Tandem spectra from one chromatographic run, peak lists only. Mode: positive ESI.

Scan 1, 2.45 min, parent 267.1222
# m/z|norm. int.
84.082|263
112.087|291
135.077|304
146.058|249
166.086|415
169.008|387
178.012|291
180.099|194
185.061|359
186.122|277
190.070|235
192.141|318
206.096|498
207.102|235
208.097|664
220.096|304
235.117|249
237.127|401
242.082|374
242.196|249
243.138|415
250.067|235
257.076|429
258.287|180
267.122|10000

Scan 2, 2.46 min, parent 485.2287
# m/z|norm. int.
84.066|1266
86.099|1470
122.104|1224
139.095|1470
151.080|1470
162.130|1224
180.102|1674
181.110|2327
205.060|1224
210.092|1632
219.092|1470
223.105|1388
224.111|2081
235.055|1224
250.147|1224
272.202|1266
275.184|1510
276.166|1266
295.151|2000
328.101|1346
347.174|1346
384.845|1674
408.176|1306
423.230|10000
424.229|2367
425.215|1714
425.308|1306
439.220|2571

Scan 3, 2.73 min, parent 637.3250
# m/z|norm. int.
81.031|280
89.055|295
127.127|288
133.083|454
159.090|288
164.071|621
197.116|341
198.115|326
200.092|386
211.124|704
218.141|318
225.136|386
269.128|780
271.144|924
285.160|598
327.143|288
343.165|3469
344.173|4773
345.180|811
353.084|333
512.237|364
532.764|303
608.233|311
633.359|561
633.843|1257
634.210|356
634.848|295
637.321|10000

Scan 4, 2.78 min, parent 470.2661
# m/z|norm. int.
124.074|485
126.090|407
166.087|958
167.089|507
178.091|738
180.112|1002
195.087|385
197.111|826
198.115|848
199.119|628
209.102|429
211.128|815
212.134|452
225.137|540
257.137|429
270.133|429
271.146|496
272.161|474
285.166|1322
303.166|418
304.169|892
344.176|969
345.180|7568
346.181|727
347.177|385
468.243|969
468.314|407
470.264|10000

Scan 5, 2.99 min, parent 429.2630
# m/z|norm. int.
86.099|1021
97.101|1232
121.066|1373
135.059|1021
148.068|916
157.100|1127
195.091|845
199.101|880
202.018|810
220.103|916
229.080|810
259.152|916
277.176|951
281.111|951
291.183|845
303.085|916
337.253|810
339.198|951
358.106|1091
374.954|810
377.198|1021
391.193|916
395.265|1127
413.290|880
416.905|1091
427.196|951
427.269|1936
429.265|10000

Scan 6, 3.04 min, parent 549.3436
# m/z|norm. int.
136.075|242
196.104|189
197.110|299
209.111|268
210.120|283
211.123|316
223.122|176
224.129|240
225.139|1223
226.148|444
227.154|286
241.166|163
254.121|163
269.129|240
285.158|266
299.177|2961
300.131|163
300.184|4053
301.189|600
424.263|911
425.264|1409
426.274|329
466.254|163
547.330|457
547.373|240
549.346|10000

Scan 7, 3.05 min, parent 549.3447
# m/z|norm. int.
136.079|439
164.070|690
195.090|514
197.104|690
211.121|577
212.127|709
225.140|1235
226.143|809
227.148|520
239.151|771
241.173|677
270.132|420
271.134|640
299.139|414
299.176|10000
300.183|8057
301.188|1423
425.266|966
547.342|539
549.344|9609

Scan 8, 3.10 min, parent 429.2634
# m/z|norm. int.
74.993|2336
109.099|2710
138.063|2243
140.067|1962
141.067|1682
162.132|1682
163.028|2336
165.065|1775
184.128|1495
213.110|2243
229.157|2336
231.148|2149
237.142|3459
246.147|3925
253.142|1775
286.178|1589
294.122|3459
294.216|1869
297.177|3085
303.094|2710
305.204|2523
313.193|2243
371.258|2243
410.380|3364
410.713|2336
413.304|1869
423.142|1869
427.254|10000

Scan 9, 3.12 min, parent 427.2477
# m/z|norm. int.
84.079|1085
133.102|991
140.111|944
170.058|991
181.040|1273
185.011|1085
202.105|849
233.094|944
235.099|1038
239.096|1179
243.095|802
265.204|1981
295.165|1085
300.135|1132
351.177|519
355.203|707
358.162|991
365.085|991
371.157|944
373.274|1132
376.134|1132
410.300|755
418.960|755
423.901|660
425.165|944
425.211|1556
427.244|10000

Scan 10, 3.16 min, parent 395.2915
# m/z|norm. int.
180.096|409
209.130|477
218.126|420
255.174|942
273.180|704
274.117|420
314.250|420
330.240|1146
359.267|3745
360.248|647
360.281|670
361.244|431
377.283|10000
378.284|2554
378.323|533
395.293|8662

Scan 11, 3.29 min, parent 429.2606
# m/z|norm. int.
81.068|639
119.083|602
143.083|677
145.106|1128
165.077|602
180.067|1015
180.099|940
186.127|1954
211.029|639
233.092|789
243.130|940
253.086|827
274.125|902
289.122|827
295.208|977
316.146|714
369.242|602
371.157|677
375.215|489
382.142|639
392.260|677
408.076|827
409.202|639
409.277|602
416.115|526
427.247|10000
429.266|8008

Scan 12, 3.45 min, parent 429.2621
# m/z|norm. int.
95.084|268
134.104|311
143.056|353
145.102|268
157.106|375
158.136|268
171.134|353
195.124|343
197.058|364
218.071|417
233.152|268
253.185|364
263.226|311
309.105|268
309.263|311
338.227|450
355.268|1071
356.273|439
357.174|450
357.264|364
371.261|696
372.266|931
374.286|589
383.175|289
407.212|268
409.253|589
410.213|482
429.262|10000

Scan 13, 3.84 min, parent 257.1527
# m/z|norm. int.
95.084|1331
105.070|1232
134.111|1626
150.063|1035
158.940|936
163.076|1232
170.061|985
172.101|1478
184.095|1823
186.087|1133
195.019|985
195.056|887
209.110|1084
215.121|1675
216.130|2759
221.051|936
225.134|10000
229.076|1182
232.009|788
233.125|936
233.902|690
235.084|1035
252.053|887

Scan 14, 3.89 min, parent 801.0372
# m/z|norm. int.
309.259|1013
355.263|901
373.276|671
391.286|1525
392.249|518
401.255|819
413.268|10000
414.270|2367
431.277|465
447.244|779
605.398|1343
605.899|1039
606.401|453

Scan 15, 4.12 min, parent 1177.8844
# m/z|norm. int.
357.280|10000
358.283|2446
375.290|1471
785.592|1235
786.595|579

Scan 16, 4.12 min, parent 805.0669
# m/z|norm. int.
135.116|406
163.151|406
175.148|468
201.168|831
203.180|424
235.173|424
357.282|10000
358.285|2350
375.297|530
395.227|601
413.234|2952
414.234|548
415.281|8960
416.287|1926
417.287|477
431.249|4116
432.247|981
433.295|1908
449.258|6221
450.262|1528
467.268|1113
468.278|609
787.514|742

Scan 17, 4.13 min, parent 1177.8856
# m/z|norm. int.
357.280|10000
358.283|1893
375.290|2023
785.591|1465
786.596|589

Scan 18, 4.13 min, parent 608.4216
# m/z|norm. int.
81.064|602
121.100|873
165.091|934
165.128|753
195.116|632
203.167|693
212.031|663
213.029|813
221.151|632
236.184|1085
238.110|693
313.249|602
357.282|5391
358.280|1054
375.190|693
397.258|663
405.150|693
413.241|1837
413.301|783
415.213|723
415.277|632
431.250|2800
449.258|10000
450.270|2952
455.136|994
458.754|964
467.265|873
468.271|693

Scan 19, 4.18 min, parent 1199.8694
# m/z|norm. int.
415.283|10000
416.287|2571
417.289|438
433.293|1582
434.295|497
807.577|2202
808.579|1144

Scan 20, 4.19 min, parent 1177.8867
# m/z|norm. int.
339.270|695
357.281|10000
358.284|2345
375.291|897
785.594|3596
786.598|1779

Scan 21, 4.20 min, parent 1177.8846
# m/z|norm. int.
339.269|726
357.280|10000
358.283|2581
375.290|836
783.576|402
785.594|3179
786.596|1628

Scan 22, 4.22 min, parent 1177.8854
# m/z|norm. int.
147.117|866
150.139|767
162.146|817
189.169|668
195.132|817
243.208|1039
255.175|668
319.246|619
339.288|643
355.267|3193
357.282|10000
358.282|2327
373.274|1633
373.314|693
376.295|767
401.778|817
447.232|792
450.268|619
588.320|668
623.340|718
625.408|792
768.598|1015
783.574|4653
784.586|1534
785.553|1510
785.588|2747
786.603|1238
921.417|619

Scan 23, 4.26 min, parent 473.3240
# m/z|norm. int.
96.089|248
99.080|357
111.074|233
200.114|233
229.118|171
247.155|248
265.107|326
275.140|341
295.115|311
300.204|202
368.261|326
371.195|326
399.313|730
418.240|295
423.692|217
423.994|171
424.486|171
453.258|481
453.334|248
454.255|202
470.382|326
471.232|311
471.308|2827
471.356|326
471.390|373
473.324|10000

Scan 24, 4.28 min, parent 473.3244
# m/z|norm. int.
93.068|487
95.047|531
115.056|531
121.099|464
181.085|398
185.135|354
205.083|487
243.123|686
253.148|885
255.119|531
256.149|730
277.130|752
283.118|376
312.087|641
337.228|420
397.339|443
399.329|376
417.321|464
437.191|420
455.272|376
462.153|420
471.261|398
471.309|2942
471.712|464
473.326|10000

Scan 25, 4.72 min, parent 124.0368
# m/z|norm. int.
97.025|771
99.949|579
110.011|1029
115.942|579
124.037|10000

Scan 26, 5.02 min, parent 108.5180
# m/z|norm. int.
77.996|418
81.032|684
86.006|2053
87.003|10000
96.010|1674

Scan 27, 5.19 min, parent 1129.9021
# m/z|norm. int.
135.117|407
149.132|733
177.162|526
195.139|837
263.205|578
323.270|596
341.283|1185
342.286|474
359.296|10000
360.300|2891
735.578|481
735.609|444
753.594|751
754.614|811

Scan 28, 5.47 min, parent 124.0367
# m/z|norm. int.
79.516|1605
124.037|10000

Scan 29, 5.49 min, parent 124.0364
# m/z|norm. int.
83.062|2307
108.952|769
115.966|905
124.037|10000

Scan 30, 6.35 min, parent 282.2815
# m/z|norm. int.
80.947|1316
81.071|1241
97.100|1918
100.075|602
123.117|1504
125.081|639
128.141|977
135.116|977
143.141|827
153.122|977
156.142|1090
163.147|789
167.110|677
170.151|940
184.173|789
185.142|977
215.040|526
223.104|714
247.240|1354
260.005|902
260.083|602
265.254|1241
282.282|10000

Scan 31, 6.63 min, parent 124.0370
# m/z|norm. int.
123.070|1871
123.092|442
123.970|544
124.037|3198
124.088|10000

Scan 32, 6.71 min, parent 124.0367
# m/z|norm. int.
123.083|875
123.093|1279
124.007|673
124.038|4580
124.086|10000

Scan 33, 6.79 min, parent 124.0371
# m/z|norm. int.
83.057|1533
115.965|1241
124.039|10000

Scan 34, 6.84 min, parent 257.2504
# m/z|norm. int.
83.086|1008
93.068|545
97.065|763
101.092|518
103.088|872
143.088|627
149.130|572
149.986|899
175.901|518
193.906|490
193.957|790
197.127|845
211.165|327
216.131|954
237.220|436
244.073|627
255.118|654
255.242|817
257.254|10000

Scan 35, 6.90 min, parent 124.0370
# m/z|norm. int.
83.058|445
124.039|10000

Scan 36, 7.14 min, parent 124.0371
# m/z|norm. int.
116.927|2354
124.039|10000

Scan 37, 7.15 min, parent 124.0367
# m/z|norm. int.
123.834|522
124.036|5225
124.088|10000
124.468|895

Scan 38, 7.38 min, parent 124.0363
# m/z|norm. int.
123.086|2114
124.036|3257
124.086|10000

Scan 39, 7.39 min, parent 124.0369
# m/z|norm. int.
83.061|2295
124.035|10000

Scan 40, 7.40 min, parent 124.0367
# m/z|norm. int.
83.059|2254
124.039|10000

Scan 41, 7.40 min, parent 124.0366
# m/z|norm. int.
108.041|3751
124.035|10000

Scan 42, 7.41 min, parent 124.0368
# m/z|norm. int.
123.092|1501
124.037|4475
124.058|595
124.085|10000

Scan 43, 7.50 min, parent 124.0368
# m/z|norm. int.
115.957|10000

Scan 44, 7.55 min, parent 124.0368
# m/z|norm. int.
83.059|5791
124.038|10000

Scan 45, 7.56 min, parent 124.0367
# m/z|norm. int.
94.029|5081
124.037|10000

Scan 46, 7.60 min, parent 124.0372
# m/z|norm. int.
123.084|1522
124.039|2201
124.088|10000

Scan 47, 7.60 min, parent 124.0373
# m/z|norm. int.
109.516|1259
124.038|10000

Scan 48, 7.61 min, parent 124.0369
# m/z|norm. int.
107.056|1678
124.039|10000

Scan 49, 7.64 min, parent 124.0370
# m/z|norm. int.
115.972|1652
124.036|10000

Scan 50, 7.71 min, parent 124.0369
# m/z|norm. int.
83.055|2447
124.037|10000

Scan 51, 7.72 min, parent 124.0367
# m/z|norm. int.
83.059|2222
124.037|10000
